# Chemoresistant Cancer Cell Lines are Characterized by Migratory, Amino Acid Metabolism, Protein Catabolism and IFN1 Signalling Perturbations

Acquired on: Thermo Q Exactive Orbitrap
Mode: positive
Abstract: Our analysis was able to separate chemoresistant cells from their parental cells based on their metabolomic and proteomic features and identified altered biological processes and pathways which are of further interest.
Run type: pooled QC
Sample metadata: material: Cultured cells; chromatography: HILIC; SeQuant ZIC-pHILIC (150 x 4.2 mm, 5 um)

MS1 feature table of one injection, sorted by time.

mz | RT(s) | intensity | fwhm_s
337.087 | 713 | 1.7e6 | 22
478.147 | 713 | 1.2e6 | 13
950.931 | 713 | 1.1e6 | 6
217.068 | 713 | 1.0e6 | 16
276.728 | 714 | 1.1e6 | 34
951.152 | 714 | 1.0e6 | 16
217.118 | 714 | 9.7e5 | 15
311.966 | 714 | 8.6e5 | 14
203.139 | 715 | 2.7e6 | 14
198.089 | 716 | 2.1e6 | 21
143.082 | 716 | 1.3e6 | 14
341.174 | 716 | 1.1e6 | 8
951.043 | 720 | 1.4e6 | 20
194.085 | 720 | 1.1e6 | 22
398.798 | 720 | 1.0e6 | 17
144.967 | 720 | 1.1e6 | 9
156.102 | 722 | 2.7e6 | 15
344.254 | 722 | 2.0e6 | 21
445.135 | 722 | 9.4e5 | 11
500.296 | 722 | 9.2e5 | 16
241.154 | 723 | 1.8e6 | 83
443.137 | 723 | 1.3e6 | 11
223.033 | 724 | 2.0e6 | 15
144.963 | 724 | 1.4e6 | 12
145.005 | 724 | 9.8e5 | 7
702.496 | 724 | 8.0e5 | 13
273.049 | 725 | 3.1e6 | 13
204.030 | 725 | 2.2e6 | 26
950.817 | 725 | 1.7e6 | 12
159.113 | 726 | 3.9e6 | 17
414.159 | 726 | 2.6e6 | 8
415.157 | 726 | 2.2e6 | 10
339.176 | 726 | 1.5e6 | 17
235.092 | 726 | 1.4e6 | 15
140.068 | 726 | 1.4e6 | 9
117.439 | 726 | 1.2e6 | 8
118.740 | 726 | 1.0e6 | 6
296.079 | 727 | 5.2e6 | 10
133.061 | 727 | 4.2e6 | 13
413.158 | 727 | 3.2e6 | 12
